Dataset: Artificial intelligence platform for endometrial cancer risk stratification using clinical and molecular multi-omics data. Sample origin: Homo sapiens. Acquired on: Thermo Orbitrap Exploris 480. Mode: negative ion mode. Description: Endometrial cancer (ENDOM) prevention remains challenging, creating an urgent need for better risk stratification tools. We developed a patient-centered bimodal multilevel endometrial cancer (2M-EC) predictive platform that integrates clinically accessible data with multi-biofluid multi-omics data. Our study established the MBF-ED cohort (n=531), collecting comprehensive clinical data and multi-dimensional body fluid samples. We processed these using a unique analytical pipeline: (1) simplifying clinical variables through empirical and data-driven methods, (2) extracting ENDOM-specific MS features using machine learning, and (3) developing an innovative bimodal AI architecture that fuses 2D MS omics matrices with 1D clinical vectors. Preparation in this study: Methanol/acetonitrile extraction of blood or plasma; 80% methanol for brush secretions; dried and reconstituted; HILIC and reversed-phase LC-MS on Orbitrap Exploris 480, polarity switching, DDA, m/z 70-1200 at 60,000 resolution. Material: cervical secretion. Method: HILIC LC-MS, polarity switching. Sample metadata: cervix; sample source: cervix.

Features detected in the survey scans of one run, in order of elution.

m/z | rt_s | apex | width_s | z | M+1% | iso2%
253.987 | 178 | 8.0e5 | 4 | - | - | -
138.971 | 178 | 7.9e5 | 17 | - | - | -
212.104 | 178 | 7.3e5 | 8 | - | - | -
243.099 | 178 | 6.7e5 | 17 | - | - | -
343.206 | 178 | 6.4e5 | 3 | - | - | -
100.040 | 178 | 6.0e5 | 4 | - | - | -
317.124 | 178 | 5.8e5 | 5 | - | - | -
84.009 | 178 | 5.7e5 | 13 | - | - | -
303.039 | 178 | 5.7e5 | 15 | - | - | -
175.025 | 178 | 5.7e5 | 4 | - | - | -
227.044 | 178 | 5.5e5 | 14 | - | - | -
124.971 | 178 | 5.2e5 | 9 | - | - | -
199.072 | 178 | 5.1e5 | 17 | - | - | -
155.046 | 178 | 4.8e5 | 15 | - | - | -
226.120 | 178 | 4.8e5 | 7 | - | - | -
283.130 | 178 | 4.8e5 | 10 | - | - | -
503.081 | 178 | 4.7e5 | 13 | - | - | -
288.778 | 178 | 4.6e5 | 30 | - | - | -
509.384 | 178 | 4.6e5 | 7 | - | - | -
156.067 | 178 | 4.6e5 | 11 | - | - | -
782.532 | 178 | 4.4e5 | 7 | - | - | -
144.067 | 178 | 4.4e5 | 7 | - | - | -
216.051 | 178 | 4.2e5 | 7 | - | - | -
266.044 | 178 | 4.0e5 | 19 | - | - | -
173.009 | 178 | 4.0e5 | 15 | - | - | -
848.520 | 178 | 4.0e5 | 7 | - | - | -
314.019 | 178 | 3.9e5 | 4 | - | - | -
127.051 | 178 | 3.9e5 | 17 | - | - | -
99.926 | 178 | 3.9e5 | 42 | - | - | -
358.055 | 178 | 3.7e5 | 18 | - | - | -
225.046 | 178 | 3.6e5 | 14 | - | - | -
281.046 | 178 | 3.4e5 | 8 | - | - | -
214.029 | 178 | 3.4e5 | 3 | - | - | -
190.051 | 178 | 3.4e5 | 17 | - | - | -
151.051 | 178 | 3.2e5 | 7 | - | - | -
756.517 | 178 | 3.0e5 | 7 | - | - | -
190.026 | 178 | 2.9e5 | 9 | - | - | -
244.083 | 178 | 2.9e5 | 8 | - | - | -
132.868 | 178 | 2.6e5 | 5 | - | - | -
199.037 | 178 | 2.2e5 | 15 | - | - | -
195.008 | 179 | 1.7e6 | 4 | - | - | -
238.039 | 179 | 1.0e6 | 5 | - | - | -
323.090 | 179 | 7.4e5 | 7 | - | - | -
112.896 | 179 | 5.4e5 | 12 | - | - | -
369.228 | 179 | 4.9e5 | 12 | - | - | -
259.013 | 179 | 4.6e5 | 5 | - | - | -
479.278 | 179 | 3.3e5 | 16 | - | - | -
746.512 | 179 | 2.3e5 | 9 | - | - | -
208.029 | 179 | 9.1e5 | 7 | - | - | -
196.843 | 179 | 6.3e5 | 7 | - | - | -
227.104 | 179 | 4.2e5 | 13 | - | - | -
268.920 | 179 | 4.2e5 | 7 | - | - | -
198.840 | 179 | 4.1e5 | 11 | - | - | -
258.171 | 179 | 3.9e5 | 7 | - | - | -
808.525 | 179 | 3.8e5 | 5 | - | - | -
274.057 | 179 | 3.4e5 | 5 | - | - | -
798.528 | 179 | 3.2e5 | 9 | - | - | -
171.066 | 179 | 3.0e5 | 6 | - | - | -
748.527 | 179 | 2.6e5 | 12 | - | - | -
177.913 | 179 | 2.3e5 | 7 | - | - | -
137.987 | 180 | 2.5e6 | 8 | - | - | -
194.049 | 180 | 1.7e6 | 5 | - | - | -
395.170 | 180 | 1.2e6 | 7 | - | - | -
152.884 | 180 | 8.8e5 | 16 | - | - | -
286.925 | 180 | 7.8e5 | 12 | - | - | -
267.073 | 180 | 7.7e5 | 9 | - | - | -
252.945 | 180 | 7.7e5 | 11 | - | - | -
288.922 | 180 | 6.5e5 | 13 | - | - | -
126.905 | 180 | 5.9e5 | 38 | - | - | -
241.985 | 180 | 5.8e5 | 3 | - | - | -
266.922 | 180 | 5.2e5 | 11 | - | - | -
290.919 | 180 | 2.9e5 | 7 | - | - | -
245.012 | 181 | 2.0e6 | 6 | - | - | -
192.990 | 181 | 1.3e6 | 11 | - | - | -
250.948 | 181 | 8.9e5 | 15 | - | - | -
322.098 | 181 | 8.2e5 | 7 | - | - | -
185.093 | 181 | 8.1e5 | 11 | - | - | -
112.986 | 181 | 8.1e5 | 45 | - | - | -
150.886 | 181 | 7.1e5 | 17 | - | - | -
471.242 | 181 | 6.4e5 | 11 | 1 | 45 | -
758.533 | 181 | 5.1e5 | 7 | 1 | 58 | -
850.536 | 181 | 4.8e5 | 6 | 1 | 60 | -
255.048 | 181 | 4.2e5 | 6 | - | - | -
397.167 | 181 | 4.2e5 | 6 | - | - | -
722.513 | 181 | 4.2e5 | 10 | - | - | -
158.021 | 181 | 4.1e5 | 9 | - | - | -
518.361 | 181 | 3.9e5 | 9 | - | - | -
154.881 | 181 | 2.9e5 | 17 | - | - | -
143.108 | 181 | 2.8e5 | 7 | - | - | -
381.154 | 181 | 2.7e5 | 5 | - | - | -
327.049 | 181 | 2.5e5 | 3 | - | - | -
94.981 | 181 | 2.4e6 | 36 | - | - | -
266.089 | 181 | 1.9e6 | 11 | 1 | 15 | -
390.081 | 181 | 6.5e5 | 40 | - | - | -
356.255 | 181 | 6.2e5 | 11 | - | - | -
533.092 | 181 | 6.1e5 | 26 | - | - | -
131.071 | 181 | 5.8e5 | 11 | - | - | -
194.987 | 181 | 5.5e5 | 11 | - | - | -
852.549 | 181 | 5.4e5 | 5 | 1 | 41 | -
455.324 | 181 | 5.3e5 | 7 | - | - | -
